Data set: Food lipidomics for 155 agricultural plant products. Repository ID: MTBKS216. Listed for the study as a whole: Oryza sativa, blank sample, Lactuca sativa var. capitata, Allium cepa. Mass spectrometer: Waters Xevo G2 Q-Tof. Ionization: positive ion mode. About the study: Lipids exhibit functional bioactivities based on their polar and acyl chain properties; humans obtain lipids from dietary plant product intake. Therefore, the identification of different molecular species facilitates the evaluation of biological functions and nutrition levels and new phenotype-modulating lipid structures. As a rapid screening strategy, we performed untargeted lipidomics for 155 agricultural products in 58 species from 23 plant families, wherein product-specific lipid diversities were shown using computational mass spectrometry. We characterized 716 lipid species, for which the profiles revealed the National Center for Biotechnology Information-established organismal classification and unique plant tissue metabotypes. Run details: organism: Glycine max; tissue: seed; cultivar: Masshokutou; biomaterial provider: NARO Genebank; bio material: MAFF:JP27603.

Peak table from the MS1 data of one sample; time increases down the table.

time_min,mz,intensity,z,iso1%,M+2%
13.66,155.0731,6.3e2,-,-,-
13.66,269.1471,1.0e3,-,-,-
13.66,243.1195,6.1e2,-,-,-
13.66,285.1764,6.0e2,-,-,-
13.66,211.0982,5.9e2,-,-,-
13.67,228.1974,9.9e2,-,-,-
13.68,229.1447,1.4e3,-,-,-
13.68,179.1082,8.6e2,-,-,-
13.68,271.1838,7.0e2,-,-,-
13.69,170.1295,1.3e3,-,-,-
13.69,171.1512,1.1e3,-,-,-
13.69,165.0943,6.5e2,-,-,-
13.69,297.1708,6.7e2,-,-,-
13.69,302.1660,6.0e2,-,-,-
13.69,181.0840,9.7e2,-,-,-
13.69,195.1392,9.7e2,-,-,-
13.69,309.1634,6.1e2,-,-,-
13.70,244.1545,7.5e2,-,-,-
13.70,318.1896,6.8e2,-,-,-
13.70,300.1758,6.1e2,-,-,-
13.70,209.1175,1.3e3,-,-,-
13.70,195.1264,7.9e2,-,-,-
13.70,272.1513,6.8e2,-,-,-
13.71,211.1336,2.1e3,-,-,-
13.71,134.1187,6.6e2,-,-,-
13.71,256.1532,6.4e2,-,-,-
13.71,139.0499,1.3e3,-,-,-
13.72,239.1264,9.5e2,-,-,-
13.72,199.1691,5.9e2,-,-,-
13.72,193.1466,6.9e2,-,-,-
13.72,223.1297,6.7e2,-,-,-
13.72,169.1273,6.6e2,-,-,-
13.72,225.1111,1.2e3,-,-,-
13.72,279.1619,8.3e2,-,-,-
13.72,213.1489,8.2e2,-,-,-
13.72,129.1038,6.1e2,-,-,-
13.73,185.1179,1.0e3,-,-,-
13.73,246.1361,7.0e2,-,-,-
13.73,195.1223,5.9e2,-,-,-
13.73,114.0931,6.1e2,-,-,-
13.73,304.1767,5.7e2,-,-,-
13.73,276.1874,5.7e2,-,-,-
13.74,229.1415,1.3e3,-,-,-
13.74,201.1101,9.4e2,-,-,-
13.74,111.0776,7.5e2,-,-,-
13.74,213.1043,1.2e3,-,-,-
13.74,149.9360,1.1e3,-,-,-
13.74,228.1951,1.0e3,-,-,-
13.74,182.1893,9.9e2,-,-,-
13.74,211.1028,9.6e2,-,-,-
13.74,283.1528,7.8e2,-,-,-
13.74,151.1005,7.2e2,-,-,-
13.74,215.1338,6.4e2,-,-,-
13.75,103.9533,7.2e2,-,-,-
13.75,105.9557,6.6e2,-,-,-
13.75,115.0776,6.2e2,-,-,-
13.75,211.0987,9.3e2,-,-,-
13.75,213.1455,8.2e2,-,-,-
13.75,253.1392,7.5e2,-,-,-
13.75,197.1172,1.0e3,-,-,-
13.75,267.1169,5.8e2,-,-,-
13.76,246.1704,8.3e2,-,-,-
13.76,241.1464,7.6e2,-,-,-
13.76,256.1638,6.6e2,-,-,-
13.76,274.1652,1.2e3,-,-,-
13.76,225.1503,9.7e2,-,-,-
13.76,201.1138,8.9e2,-,-,-
13.76,243.1233,7.5e2,-,-,-
13.76,181.1183,6.9e2,-,-,-
13.76,267.1404,5.9e2,-,-,-
13.77,228.1972,1.2e3,-,-,-
13.77,262.1642,1.1e3,-,-,-
13.77,269.1362,1.0e3,-,-,-
13.77,185.1196,9.4e2,-,-,-
13.77,187.1415,7.1e2,-,-,-
13.77,171.1056,6.6e2,-,-,-
13.77,213.1500,6.6e2,-,-,-
13.77,245.1346,6.6e2,-,-,-
13.77,187.0974,6.6e2,-,-,-
13.77,151.1111,5.7e2,-,-,-
13.78,195.1320,1.2e3,-,-,-
13.78,157.0873,1.1e3,-,-,-
13.78,288.1861,1.1e3,-,-,-
13.78,169.1202,7.1e2,-,-,-
13.78,302.1962,6.6e2,-,-,-
13.78,251.1679,6.1e2,-,-,-
13.78,255.1588,1.7e3,-,-,-
13.78,288.1812,1.2e3,-,-,-
13.78,267.1253,9.1e2,-,-,-
13.78,346.2223,6.0e2,-,-,-
13.78,130.1563,5.7e2,-,-,-
13.78,253.1431,9.1e2,-,-,-
13.78,185.0826,6.0e2,-,-,-
13.79,260.1478,1.2e3,-,-,-
13.79,251.1847,8.2e2,-,-,-
13.79,246.1728,6.6e2,-,-,-
13.79,213.1128,1.2e3,-,-,-
13.79,229.1033,7.6e2,-,-,-
13.79,195.1373,7.5e2,-,-,-
13.80,197.1126,1.1e3,-,-,-
13.80,141.0890,1.0e3,-,-,-
13.80,239.1283,9.9e2,-,-,-
13.80,239.1639,6.8e2,-,-,-
13.80,279.1604,1.3e3,-,-,-
13.80,127.0750,1.0e3,-,-,-
13.80,225.1114,7.2e2,-,-,-
13.80,193.1437,6.2e2,-,-,-
13.80,257.1326,5.7e2,-,-,-
13.81,170.1299,1.2e3,-,-,-
13.81,185.0780,5.7e2,-,-,-
13.81,137.0966,7.6e2,-,-,-
13.81,246.1688,6.1e2,-,-,-
13.81,171.1026,1.0e3,-,-,-
13.81,199.0995,8.3e2,-,-,-
13.81,195.1216,7.6e2,-,-,-
13.81,195.1012,7.1e2,-,-,-
13.82,209.1180,9.2e2,-,-,-
13.82,217.1058,7.6e2,-,-,-
13.82,201.1143,7.1e2,-,-,-
13.82,251.1608,5.9e2,-,-,-
13.82,157.0857,1.0e3,-,-,-
13.82,391.2868,7.0e2,-,-,-
13.82,115.0726,6.5e2,-,-,-
13.83,269.1375,9.5e2,-,-,-
13.83,235.1664,6.3e2,-,-,-
13.83,165.0921,6.5e2,-,-,-
13.83,283.1560,5.9e2,-,-,-
13.84,229.1463,1.1e3,-,-,-
13.84,276.1443,6.5e2,-,-,-
13.84,267.1570,8.8e2,-,-,-
13.84,181.1245,7.0e2,-,-,-
13.84,253.1810,6.6e2,-,-,-
13.84,167.1075,1.5e3,-,-,-
13.84,209.1211,6.9e2,-,-,-
13.84,243.1261,6.7e2,-,-,-
13.84,151.0970,5.9e2,-,-,-
13.85,199.0943,6.8e2,-,-,-
13.85,237.1476,6.6e2,-,-,-
13.85,318.1975,5.8e2,-,-,-
13.85,225.1133,9.6e2,-,-,-
13.85,214.1209,8.0e2,-,-,-
13.85,199.1361,5.8e2,-,-,-
13.86,223.1321,7.2e2,-,-,-
13.86,169.1202,6.7e2,-,-,-
13.86,109.1026,5.9e2,-,-,-
13.86,262.1685,9.8e2,-,-,-
13.87,255.1228,8.1e2,-,-,-
13.87,239.1309,6.8e2,-,-,-
13.87,119.0899,8.4e2,-,-,-
13.87,267.1204,8.1e2,-,-,-
13.87,217.1106,6.3e2,-,-,-
13.87,295.1854,5.8e2,-,-,-
13.87,111.0831,9.4e2,-,-,-
13.87,139.0540,8.6e2,-,-,-
13.87,179.1033,6.7e2,-,-,-
13.87,283.1567,6.3e2,-,-,-
13.87,184.1051,5.8e2,-,-,-
13.87,251.1797,5.8e2,-,-,-
13.88,215.1307,9.4e2,-,-,-
13.88,241.1439,8.4e2,-,-,-
13.88,153.0883,8.1e2,-,-,-
13.88,195.1370,1.1e3,-,-,-
13.88,225.1069,8.1e2,-,-,-
13.88,187.0968,7.0e2,-,-,-
13.88,271.1565,6.4e2,-,-,-
13.88,181.0867,6.0e2,-,-,-
13.88,197.1603,5.8e2,-,-,-
13.89,253.1465,7.5e2,-,-,-
13.89,255.1622,8.6e2,-,-,-
13.89,171.1058,8.4e2,-,-,-
13.90,288.1790,8.2e2,-,-,-
13.90,276.1438,6.4e2,-,-,-
13.90,197.1204,1.6e3,-,-,-
13.90,239.1278,9.7e2,-,-,-
13.90,167.1058,1.2e3,-,-,-
13.90,197.1169,9.5e2,-,-,-
13.90,209.1173,9.2e2,-,-,-
13.90,271.1941,8.2e2,-,-,-
13.90,195.1042,7.0e2,-,-,-
13.90,197.1538,6.5e2,-,-,-
13.91,239.1245,9.4e2,-,-,-
13.91,115.0790,9.0e2,-,-,-
13.91,199.0896,7.1e2,-,-,-
13.91,211.0972,1.3e3,-,-,-
13.91,229.1424,1.2e3,-,-,-
13.92,255.1553,1.1e3,-,-,-
13.92,274.1613,9.2e2,-,-,-
13.92,139.1130,7.3e2,-,-,-
13.92,139.0748,8.3e2,-,-,-
13.92,171.1008,6.0e2,-,-,-
13.92,283.1503,5.7e2,-,-,-
13.93,271.1528,1.1e3,-,-,-
13.93,225.1110,1.0e3,-,-,-
13.93,251.1268,7.0e2,-,-,-
13.93,129.0950,6.1e2,-,-,-
13.93,187.0919,5.7e2,-,-,-
13.93,195.1247,8.1e2,-,-,-
13.93,255.1235,6.7e2,-,-,-
13.93,272.1519,6.5e2,-,-,-
13.94,187.1345,6.2e2,-,-,-
